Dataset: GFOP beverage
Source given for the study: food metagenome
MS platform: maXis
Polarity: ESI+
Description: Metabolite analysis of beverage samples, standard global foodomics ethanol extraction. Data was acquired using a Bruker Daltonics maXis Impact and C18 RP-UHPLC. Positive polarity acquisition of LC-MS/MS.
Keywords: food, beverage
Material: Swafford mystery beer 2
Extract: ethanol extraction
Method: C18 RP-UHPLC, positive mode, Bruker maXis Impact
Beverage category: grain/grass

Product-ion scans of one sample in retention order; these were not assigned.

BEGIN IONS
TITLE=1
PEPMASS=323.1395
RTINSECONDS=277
131.049 999
158.060 234
103.053 174
146.062 171
132.052 132
130.065 59
149.013 34
END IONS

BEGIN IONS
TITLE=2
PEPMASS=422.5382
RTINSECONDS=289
131.002 999
149.012 712
167.025 287
413.974 251
415.976 185
98.980 170
END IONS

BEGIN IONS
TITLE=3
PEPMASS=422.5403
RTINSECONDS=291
131.003 999
149.013 856
167.024 559
112.991 192
END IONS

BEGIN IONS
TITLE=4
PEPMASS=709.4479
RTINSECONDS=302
463.355 999
709.446 258
464.356 254
493.362 206
691.440 150
511.377 119
475.353 93
70.067 90
673.430 88
529.388 83
385.341 78
494.371 78
692.448 60
655.415 59
366.306 54
367.303 54
465.368 52
445.336 46
368.314 45
674.444 40
350.309 40
END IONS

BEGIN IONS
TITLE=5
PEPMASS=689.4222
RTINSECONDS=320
425.316 999
426.319 316
455.324 170
653.405 143
473.335 120
671.413 115
427.332 87
175.150 86
635.387 75
456.325 73
689.426 68
437.319 66
259.208 64
359.310 52
654.409 51
150.091 51
347.307 43
330.278 42
672.424 41
617.374 40
509.357 38
491.355 37
492.354 37
END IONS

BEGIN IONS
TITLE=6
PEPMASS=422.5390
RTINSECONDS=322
131.002 999
149.011 612
167.023 337
112.992 257
END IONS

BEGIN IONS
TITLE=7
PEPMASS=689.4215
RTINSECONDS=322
427.332 999
425.316 441
457.344 208
673.433 200
426.320 183
655.416 179
330.282 157
428.334 153
458.345 94
349.320 89
653.408 83
455.333 83
445.341 78
493.363 74
671.417 74
439.327 71
475.359 71
637.416 70
473.337 64
150.092 63
332.295 60
331.287 49
636.394 48
440.339 48
179.122 46
511.377 46
619.403 46
635.384 45
END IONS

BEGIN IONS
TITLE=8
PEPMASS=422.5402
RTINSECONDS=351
131.003 999
149.012 562
167.025 374
58.965 231
187.033 220
413.981 208
END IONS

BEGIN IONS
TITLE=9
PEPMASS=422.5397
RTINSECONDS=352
131.002 999
149.012 829
263.084 546
393.965 239
167.017 200
264.084 160
END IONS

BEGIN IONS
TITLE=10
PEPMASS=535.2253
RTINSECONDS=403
461.189 999
462.193 287
479.198 242
405.164 145
463.193 107
423.175 75
480.204 74
357.147 69
406.164 56
369.141 49
481.197 44
464.187 39
387.160 38
443.185 35
167.022 34
444.176 31
END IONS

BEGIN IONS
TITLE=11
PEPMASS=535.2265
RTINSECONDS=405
461.188 999
462.191 203
405.162 173
443.183 172
479.201 172
423.171 150
357.150 112
463.182 81
369.140 49
480.201 48
406.160 45
387.152 43
444.169 42
END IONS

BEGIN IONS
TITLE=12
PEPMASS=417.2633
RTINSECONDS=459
293.140 999
217.085 358
275.126 310
203.069 310
221.083 253
235.095 164
257.116 162
294.143 149
204.077 81
229.124 79
219.101 75
291.159 74
175.075 65
205.084 57
223.098 57
218.092 53
258.116 44
END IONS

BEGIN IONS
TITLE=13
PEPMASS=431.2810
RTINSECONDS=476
307.154 999
235.098 580
217.088 398
289.145 299
308.158 162
223.099 142
291.157 108
271.132 100
236.102 95
290.150 60
273.151 52
311.291 50
175.079 44
127.077 32
END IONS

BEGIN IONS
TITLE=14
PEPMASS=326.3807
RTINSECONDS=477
326.379 999
186.221 279
END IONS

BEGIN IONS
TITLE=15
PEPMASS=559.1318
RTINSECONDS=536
559.131 999
357.070 90
301.061 89
285.006 52
287.008 52
225.057 48
223.066 44
END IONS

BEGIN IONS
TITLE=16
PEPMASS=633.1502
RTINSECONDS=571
633.150 999
357.067 169
299.064 108
356.069 97
355.072 95
223.066 88
287.008 85
301.059 84
225.062 67
300.063 67
285.013 55
361.030 52
358.063 51
373.099 50
360.029 38
431.090 36
372.098 33
288.003 29
286.012 28
END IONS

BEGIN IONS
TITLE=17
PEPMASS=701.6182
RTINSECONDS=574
384.326 999
184.074 474
401.353 457
665.597 303
385.330 288
666.602 146
402.357 127
355.299 103
386.333 45
131.085 40
667.605 37
105.070 35
END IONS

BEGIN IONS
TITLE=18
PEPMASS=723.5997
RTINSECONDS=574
723.601 999
542.491 7
END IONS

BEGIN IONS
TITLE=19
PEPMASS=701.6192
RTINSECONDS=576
184.074 999
384.326 469
401.353 169
385.329 151
665.598 98
402.357 62
666.602 53
355.299 41
185.079 35
END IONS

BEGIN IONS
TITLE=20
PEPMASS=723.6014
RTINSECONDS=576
723.602 999
666.484 119
542.493 74
667.481 39
603.521 23
543.499 22
END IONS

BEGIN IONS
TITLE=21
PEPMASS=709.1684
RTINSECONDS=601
707.167 999
709.166 399
184.074 59
185.076 33
END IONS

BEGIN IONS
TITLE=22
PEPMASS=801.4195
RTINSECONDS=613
633.508 999
634.510 468
184.074 420
635.509 113
659.518 96
517.424 46
495.441 42
377.274 39
405.301 39
659.590 38
661.528 37
383.314 36
411.353 33
283.996 32
799.660 30
END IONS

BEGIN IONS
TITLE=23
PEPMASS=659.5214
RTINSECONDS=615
659.523 999
355.282 120
521.451 65
381.305 57
543.434 52
495.263 45
END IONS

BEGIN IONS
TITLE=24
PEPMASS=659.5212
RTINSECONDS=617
659.524 999
355.280 87
521.459 84
495.262 57
377.262 50
522.451 42
183.173 41
381.304 40
459.338 39
END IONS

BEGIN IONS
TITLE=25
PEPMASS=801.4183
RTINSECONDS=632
633.508 999
634.509 399
184.075 132
635.516 97
659.524 86
377.268 74
355.287 45
523.475 44
620.637 33
660.527 32
545.451 31
END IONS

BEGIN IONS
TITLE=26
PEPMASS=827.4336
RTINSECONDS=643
659.522 999
660.527 414
661.527 101
549.490 71
195.090 45
355.286 33
571.470 30
END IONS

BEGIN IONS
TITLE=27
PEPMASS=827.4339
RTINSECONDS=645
659.522 999
660.527 423
661.528 105
195.088 49
355.290 47
549.484 40
409.332 32
662.533 30
END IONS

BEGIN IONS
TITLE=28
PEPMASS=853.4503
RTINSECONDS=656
685.539 999
355.071 779
686.542 491
356.071 339
371.103 318
359.031 313
299.062 268
357.069 240
429.089 214
300.063 113
372.099 109
687.550 107
285.011 103
223.066 102
341.019 88
361.027 83
445.121 77
430.089 76
297.085 71
431.084 65
373.091 62
301.060 58
281.052 57
360.031 49
446.122 46
239.097 45
149.049 43
358.068 41
225.045 41
597.489 38
415.038 38
167.055 36
575.501 35
429.295 35
383.316 33
286.009 32
END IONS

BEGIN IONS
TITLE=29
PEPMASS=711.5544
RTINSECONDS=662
711.553 999
708.609 317
407.316 114
429.296 108
601.524 102
431.315 91
709.611 87
409.330 85
645.541 60
623.507 57
410.330 53
133.105 48
707.614 47
END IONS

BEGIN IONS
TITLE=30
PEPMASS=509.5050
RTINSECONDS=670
282.278 999
254.248 938
283.281 289
255.251 221
299.306 205
271.281 165
310.308 162
253.263 136
226.217 132
281.297 118
507.298 56
300.313 55
509.504 48
243.242 45
256.262 43
225.235 41
227.220 36
272.288 33
311.320 33
END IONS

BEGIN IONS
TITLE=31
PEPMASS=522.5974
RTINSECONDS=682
522.598 999
237.109 49
END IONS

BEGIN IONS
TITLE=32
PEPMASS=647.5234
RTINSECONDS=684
647.522 999
645.536 122
537.486 96
369.301 85
370.301 77
391.281 61
405.294 58
397.325 52
END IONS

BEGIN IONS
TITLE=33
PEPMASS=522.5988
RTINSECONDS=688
522.599 999
123.041 39
END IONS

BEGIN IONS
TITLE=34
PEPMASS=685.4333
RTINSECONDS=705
685.436 999
683.525 7
END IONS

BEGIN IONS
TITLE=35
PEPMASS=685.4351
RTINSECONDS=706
685.435 999
END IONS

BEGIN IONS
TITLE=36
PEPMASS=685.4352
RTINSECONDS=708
685.435 999
END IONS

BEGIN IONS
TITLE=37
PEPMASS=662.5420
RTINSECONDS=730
662.542 999
405.295 230
383.315 204
411.348 196
467.410 191
127.112 134
439.375 132
495.442 128
311.298 119
468.417 112
433.325 108
123.044 106
355.289 103
551.329 96
183.175 84
489.390 82
END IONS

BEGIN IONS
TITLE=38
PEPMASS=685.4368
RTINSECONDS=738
685.436 999
405.296 58
383.322 49
437.365 45
431.311 42
END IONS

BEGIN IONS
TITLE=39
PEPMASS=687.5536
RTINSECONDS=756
687.552 999
685.434 668
577.520 137
409.333 133
383.312 98
431.311 77
405.295 75
578.523 60
599.513 54
432.316 45
END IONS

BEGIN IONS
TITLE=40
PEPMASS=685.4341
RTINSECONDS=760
685.436 999
577.516 94
383.314 85
599.500 72
END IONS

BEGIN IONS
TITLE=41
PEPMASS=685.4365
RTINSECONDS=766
685.432 999
685.519 43
END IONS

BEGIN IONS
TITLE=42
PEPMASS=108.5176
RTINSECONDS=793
57.938 999
97.011 518
106.016 496
88.004 328
101.950 260
99.948 189
90.951 173
92.948 126
END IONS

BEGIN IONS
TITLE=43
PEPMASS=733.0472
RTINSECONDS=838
644.011 999
622.027 883
377.016 418
149.011 324
131.002 127
623.035 120
645.019 118
115.035 116
END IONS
